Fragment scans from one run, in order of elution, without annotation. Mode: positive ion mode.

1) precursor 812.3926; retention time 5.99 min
437.1816 14
435.1739 23
419.1580 9
418.1638 14
417.1617 56
401.1986 8
396.2403 8
337.2078 8
321.2382 9
304.2342 26
303.2293 100
299.2697 9
298.2740 15
281.2440 8

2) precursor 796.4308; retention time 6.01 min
437.1931 8
435.1583 8
423.1819 6
420.2692 8
417.1617 14
401.2008 10
381.2758 9
321.2431 10
304.2339 16
303.2291 100
286.2711 7
282.2536 6
173.0208 6
84.0826 6

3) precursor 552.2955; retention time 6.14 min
550.6346 19
438.1953 19
437.1927 20
268.0887 15
184.0710 20
140.0714 15
139.1145 15
139.0958 16
138.0882 20
136.0906 16
135.0818 16
122.0649 21
121.0632 100
119.0834 39

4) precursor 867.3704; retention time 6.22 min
559.2789 5
467.2665 6
455.1672 13
454.1682 33
453.2748 5
453.2298 6
453.1677 100
452.2728 5
451.3259 5
437.1982 14
394.2272 5
312.2627 5
285.1562 5
177.0529 5

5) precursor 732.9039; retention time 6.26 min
624.3837 14
498.3548 18
437.1879 42
423.2925 16
422.2894 46
384.2779 15
319.3044 44
318.3004 100
316.3209 42
254.2427 16
226.1169 29
184.0743 32
136.0780 19
102.0540 23

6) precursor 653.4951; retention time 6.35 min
471.1465 8
439.1982 8
437.1879 11
362.1797 5
340.2554 14
339.3172 6
339.2523 46
338.2378 29
337.2346 100
335.2187 21
298.2777 5
274.8059 5
234.9608 5
191.0412 7

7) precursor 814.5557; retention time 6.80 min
544.3388 7
520.3256 4
519.3270 22
518.3219 100
496.3454 4
485.2589 4
460.2537 3
459.2461 31
339.2864 3
184.0727 11
104.1066 19
86.0959 4

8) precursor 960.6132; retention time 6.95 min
592.3406 5
560.3062 6
545.3408 11
544.3372 19
523.3631 19
522.3555 42
483.3621 6
482.3599 17
482.3172 11
481.3122 26
480.3081 100
462.2976 20
340.2944 10
339.2897 30

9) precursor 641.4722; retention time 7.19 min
561.3602 6
347.2598 6
347.2182 6
345.2563 41
344.2560 100
343.2198 95
341.3041 14
339.2842 8
336.0952 6
321.2374 20
303.2245 6
209.1190 5
184.0714 10
110.0605 6

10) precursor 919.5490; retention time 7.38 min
625.3208 12
624.3221 34
623.3164 100
583.3237 6
546.3542 6
541.7108 6
505.3068 6
504.3089 9
482.3247 9
443.2548 11
342.3109 8
341.3079 16
311.1258 6
184.0717 9

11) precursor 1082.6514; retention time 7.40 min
783.5664 3
782.5767 8
781.5402 3
526.3185 3
504.3047 5
484.3315 10
483.3273 26
482.3241 100
465.3139 5
464.3141 23
421.2789 3
342.3106 6
341.3030 19
216.0667 3

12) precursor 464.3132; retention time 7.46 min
377.2771 100
377.1935 62
337.1671 87
309.2847 82
297.2387 63
184.0708 92
165.1003 70
156.0333 62
129.0533 71
125.0849 61
121.0618 68
111.0359 78
110.0710 68
107.0040 75

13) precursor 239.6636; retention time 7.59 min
218.1308 86
204.1204 100
203.1240 56
182.0980 52
174.0767 47
167.0683 47
161.0727 48
159.0896 57
153.0676 53
150.0673 52
137.1335 49
117.0585 47
113.0607 49
108.0543 59

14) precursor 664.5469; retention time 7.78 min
477.3618 5
367.2999 26
366.2990 100
365.3049 4
365.1635 5
363.2531 7
363.1552 5
333.2318 4
324.2333 5
323.2460 5
322.2423 16
321.2399 75
319.2199 9
184.0771 15

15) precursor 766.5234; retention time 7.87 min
626.5220 23
625.5185 23
608.5042 37
607.4958 46
590.4803 58
589.4808 50
571.4673 24
508.4058 41
507.4062 100
467.3703 77
321.2357 28
277.2157 22
259.2065 32
184.0731 56

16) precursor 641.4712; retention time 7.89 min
347.2566 8
347.2202 5
346.2477 9
345.2398 26
344.2277 14
343.2770 6
343.2213 100
341.3084 5
327.1909 10
322.2432 6
321.2401 12
299.2582 13
207.1046 5
119.0855 21

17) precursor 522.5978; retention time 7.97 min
522.5954 100
371.3088 8
317.1820 11
290.2074 8
277.1731 8
191.1762 12
185.1043 10
184.0742 21
164.9344 10
149.0709 8
124.9997 14
121.0626 10
118.0895 8
88.0772 8

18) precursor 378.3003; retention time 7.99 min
376.2513 100
316.2326 44
264.1233 56
259.7513 35
225.1118 35
191.1404 39
184.0740 69
182.0855 67
140.0919 38
129.0531 47
123.0831 32
118.0847 64
111.0387 35
105.0684 43

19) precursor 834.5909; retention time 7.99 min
834.5826 18
832.5897 8
830.5398 7
816.5725 12
800.5729 7
575.5001 9
533.3238 9
494.2791 9
466.3611 7
313.1877 7
185.0774 14
184.0728 100
151.1189 6
133.0903 6

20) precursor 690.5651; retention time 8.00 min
393.3169 22
392.3138 100
390.3104 8
376.3221 8
376.2509 11
375.2778 8
339.3027 8
322.2398 8
321.2430 19
260.1743 8
187.1571 8
186.0828 8
185.0716 18
184.0732 86

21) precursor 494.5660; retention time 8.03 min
494.5649 100
491.3361 9
433.2657 13
347.2639 9
342.9966 8
340.1201 8
270.3160 9
242.2842 14
179.1490 8
161.0591 9
149.0587 10
128.0345 9
127.0803 9
109.0993 9

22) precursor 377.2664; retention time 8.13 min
377.2671 64
375.2465 44
219.0125 53
209.1965 48
209.1591 42
185.1688 47
182.0824 100
176.1547 48
162.1352 40
152.0707 47
145.0904 53
143.0831 90
137.1288 52
111.1139 44

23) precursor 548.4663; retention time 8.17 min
548.4666 100
546.3661 15
439.3712 16
415.2694 15
413.3273 16
302.2116 17
288.2902 26
271.2804 45
270.2790 97
220.1783 19
219.1739 31
184.0722 39
153.1292 19
119.0847 16

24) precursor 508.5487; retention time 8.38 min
508.5453 100
452.3369 19
451.3303 45
282.3224 17
279.2295 16
270.2815 20
256.2632 35
254.2849 14
247.1319 12
240.1231 11
224.0899 12
219.1728 15
184.0724 27
177.1642 11

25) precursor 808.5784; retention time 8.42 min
808.5775 15
750.5007 9
749.4910 8
625.5211 6
603.6361 7
603.5450 6
522.6053 5
461.2596 6
341.3167 6
202.0338 5
185.0762 10
184.0730 100
162.8803 5
135.1204 5

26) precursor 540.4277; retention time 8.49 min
540.4257 39
537.5777 9
288.2909 13
283.2850 8
282.2805 28
272.2850 9
271.2833 40
270.2784 64
265.2710 18
264.2680 100
252.2689 15
197.0807 10
169.0854 8
104.1059 9

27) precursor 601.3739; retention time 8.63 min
472.2403 9
471.2348 12
433.1865 12
389.2518 8
331.2079 10
324.1872 22
323.1844 76
268.1214 13
267.1229 100
251.1383 9
163.1104 37
149.0629 11
120.0758 7
109.0982 8

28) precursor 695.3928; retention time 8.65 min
695.3922 100
693.4681 6
693.1873 6
605.8765 7
430.9164 7
422.2863 7
393.3795 7
379.2800 14
339.2314 9
336.2538 9
307.2915 6
209.0099 6
201.0322 6
186.0817 6

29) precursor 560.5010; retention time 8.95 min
560.5014 100
558.2229 12
557.3978 15
518.3308 14
517.3297 87
499.3155 21
443.7282 11
418.3150 13
397.3675 19
195.0035 11
165.1106 17
153.1269 12
133.0835 13
129.1413 11

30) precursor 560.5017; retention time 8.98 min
560.5038 100
518.3234 28
517.3259 47
499.3161 12
450.2171 11
397.3667 22
298.3082 19
267.1789 11
263.2037 11
251.0885 11
216.0841 11
201.0240 11
195.0035 20
136.0837 11

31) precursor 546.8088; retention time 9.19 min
546.8050 37
544.4127 25
508.5430 30
489.3077 22
467.7589 26
378.2261 44
355.2077 21
337.2039 23
227.0996 18
225.0761 100
207.0624 49
132.1016 29
86.0953 27
84.0452 26

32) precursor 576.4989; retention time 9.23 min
576.4999 100
562.4297 5
520.4400 5
397.3723 6
316.3176 8
306.2127 5
299.3142 22
298.3107 86
263.1619 5
220.1779 17
219.1745 50
203.1442 5
184.0731 26
104.1076 5

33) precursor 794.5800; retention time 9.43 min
794.5916 7
792.5708 8
791.5683 5
653.5493 15
651.5327 13
520.8882 5
326.1705 5
282.2741 7
204.0854 18
185.0793 20
184.1131 7
184.0728 100
175.1304 6
133.1019 8

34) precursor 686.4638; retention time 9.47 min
683.4329 12
549.4882 19
502.2599 10
501.2501 25
446.1852 39
445.1861 100
335.1859 32
281.1342 13
280.1250 31
279.1209 93
219.1758 23
184.0692 13
164.1133 14
149.0608 16

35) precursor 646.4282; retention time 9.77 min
646.4285 83
644.4130 100
586.4067 19
585.3925 16
584.3901 17
534.3055 18
472.2643 14
320.1488 17
283.1171 20
280.1525 12
241.1062 23
234.1485 13
223.0976 14
205.0855 24

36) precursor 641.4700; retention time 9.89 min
639.4349 22
584.3899 18
477.3173 38
410.2835 19
320.1505 24
298.1637 55
281.1444 21
280.1528 100
278.1372 23
262.1448 30
260.1283 14
234.1482 54
223.0933 35
216.1376 19

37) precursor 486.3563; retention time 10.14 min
486.3550 100
484.5327 4
484.4006 2
483.5316 5
465.5226 2
376.2369 2
375.2318 12
374.2300 38
270.2788 2
262.1069 5
241.2115 3
177.1113 2
167.0688 2
85.0294 3

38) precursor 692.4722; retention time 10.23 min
692.4679 100
690.5173 30
689.5095 27
632.4459 73
610.4619 34
498.3508 46
366.1524 17
340.3541 18
184.0721 41
166.0925 15
144.8439 19
101.0798 16
101.0638 16
95.0886 16

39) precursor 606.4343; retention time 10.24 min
606.4415 33
494.3054 22
448.3059 16
434.2871 36
389.3017 13
336.1823 40
322.1639 46
277.1670 15
276.1585 100
264.2740 15
258.1492 38
235.1307 22
190.1229 21
184.0723 30

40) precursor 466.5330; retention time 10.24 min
466.5345 100
464.4182 8
405.2921 7
270.3154 7
266.2849 10
254.2473 7
242.2790 8
221.2778 7
155.1083 7
134.0994 7
132.0968 8
124.0841 8
123.1152 9
109.0971 8

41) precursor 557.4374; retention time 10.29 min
557.4397 100
441.4394 6
312.3036 8
311.2932 16
290.2539 6
284.2872 6
277.2196 7
271.2827 7
270.2770 12
225.1471 6
124.9978 6
124.0839 10
121.0972 7
109.0740 6

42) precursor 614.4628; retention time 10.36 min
511.4225 46
480.5058 100
445.3587 46
278.1115 47
261.0732 51
253.0717 67
243.2229 51
241.1966 46
233.1545 49
213.0752 72
207.0658 54
123.1163 50
119.0870 50
118.0869 59

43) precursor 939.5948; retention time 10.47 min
939.5980 100
936.6039 13
935.6309 12
761.5757 24
707.3896 12
695.3711 15
415.1719 13
292.2083 14
277.1803 13
261.2204 12
261.1690 13
227.1952 23
184.0675 13
176.0994 11

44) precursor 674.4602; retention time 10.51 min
674.4613 22
672.4744 13
671.4825 15
562.3334 17
541.2995 11
368.1931 9
317.2108 9
294.1325 17
293.1726 14
277.1407 10
270.1025 9
262.2594 10
250.1463 11
184.0728 100

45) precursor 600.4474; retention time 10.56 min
411.2756 4
282.1455 4
281.1371 12
226.0803 14
225.0754 100
208.0682 5
207.0635 12
197.0825 15
195.0642 4
179.0700 11
159.1173 3
151.0746 8
133.0649 3
124.0879 4

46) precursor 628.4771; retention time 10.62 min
585.4036 10
545.5382 10
527.4535 12
520.4691 10
520.3304 10
299.1508 19
264.1233 12
230.1195 12
225.1202 10
225.0769 100
207.0642 21
189.0514 10
161.0580 22
124.0853 11

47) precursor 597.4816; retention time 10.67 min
488.2957 8
299.1472 9
281.1381 16
264.1221 33
262.1096 13
226.0789 10
225.0752 100
220.0961 9
207.0638 34
197.0799 8
192.1361 7
179.0683 12
161.0603 16
151.0756 9

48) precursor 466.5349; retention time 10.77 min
466.5351 100
464.4215 11
423.3546 5
349.1794 4
341.3013 5
322.3431 6
313.9022 4
257.2584 4
242.2514 4
184.0725 6
162.0014 5
131.0798 5
123.1162 5
122.0751 5

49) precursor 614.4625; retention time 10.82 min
612.6542 39
611.5249 44
503.3240 52
502.3132 83
481.5294 73
309.3166 39
200.0668 40
182.0552 59
181.0486 100
153.0582 43
149.0589 43
118.0882 44
116.0668 85
97.0638 39

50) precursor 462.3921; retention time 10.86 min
462.3908 100
421.3353 12
420.3436 60
417.3096 13
415.3060 12
348.2959 18
291.2206 12
203.1092 12
171.1727 12
143.0863 14
131.0230 13
125.0893 14
91.0513 11
81.0661 14

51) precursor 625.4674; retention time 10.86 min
623.3726 24
622.0250 10
335.2143 10
270.2547 10
254.0728 20
253.0683 42
235.0602 29
209.0812 23
207.0651 17
191.0717 22
182.0539 19
181.0883 22
181.0483 100
163.0751 37

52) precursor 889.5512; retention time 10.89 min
889.5518 100
887.5615 43
886.6111 17
869.5712 10
788.2452 10
722.4725 11
674.5816 12
539.2331 14
502.1712 10
413.3051 12
399.2712 10
354.2261 10
283.9924 10
209.0957 11

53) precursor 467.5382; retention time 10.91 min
467.5325 100
451.5070 8
368.3479 10
327.3005 10
326.3008 18
323.2644 7
322.3893 7
322.3413 13
284.2838 7
272.2904 7
215.2688 7
205.1535 7
149.1326 7
101.0697 7

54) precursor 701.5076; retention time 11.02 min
701.5082 65
699.2787 8
589.3890 7
364.2607 9
320.1640 9
309.1364 7
276.1562 7
248.1805 8
185.0765 10
184.0744 100
184.0352 8
166.1121 7
125.1273 8
101.0721 9

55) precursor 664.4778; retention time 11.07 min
664.4757 100
662.4535 59
661.4636 52
590.4088 24
552.3479 47
476.3683 23
440.2296 28
293.2045 32
283.2661 23
268.3198 24
265.2743 23
264.2812 24
198.9293 26
185.1363 27

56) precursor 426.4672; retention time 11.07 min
426.4660 100
422.3348 11
324.3254 25
308.1699 11
291.2675 11
286.3086 10
176.1125 10
174.1343 12
174.0819 12
156.9829 10
149.1287 10
139.1075 10
125.9978 9
81.0695 11

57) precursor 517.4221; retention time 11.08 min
517.4173 100
515.4611 43
480.5107 41
474.3189 39
473.4075 39
435.3133 41
369.1620 44
293.1909 43
242.3055 46
220.0934 41
187.1453 37
173.1233 43
167.0520 44
165.1650 46

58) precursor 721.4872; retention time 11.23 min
721.4828 81
719.4713 100
718.4908 25
662.4685 20
659.4769 16
649.4366 16
609.4007 16
577.5223 21
464.3075 18
267.0862 38
199.1008 17
184.0710 56
181.0564 15
135.0791 18

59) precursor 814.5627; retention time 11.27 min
758.5677 11
753.5411 9
509.3175 8
380.1786 9
379.1704 10
362.1607 13
343.1392 9
324.1169 11
323.1117 21
305.1057 9
282.1101 8
185.0761 21
184.0733 100
101.0699 12

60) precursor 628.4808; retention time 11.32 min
625.5421 18
313.1332 21
297.1298 25
295.1154 45
251.1265 17
241.0751 53
240.0551 21
239.0550 100
231.1862 21
222.0419 18
221.0442 28
175.1200 16
169.0506 19
149.0619 20

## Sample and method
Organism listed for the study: Homo sapiens
Acquired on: maXis
Study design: Co-cultures of cystic fibrosis sputum samples with fermented food samples were grown in the WinCF system. Designs include fermented foods alone, sputum alone, sputum with food, and fermented foods at varying pH.
Run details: material: fermented food; food sample: FF12
Dataset: CF Sputum vs. Food
Repository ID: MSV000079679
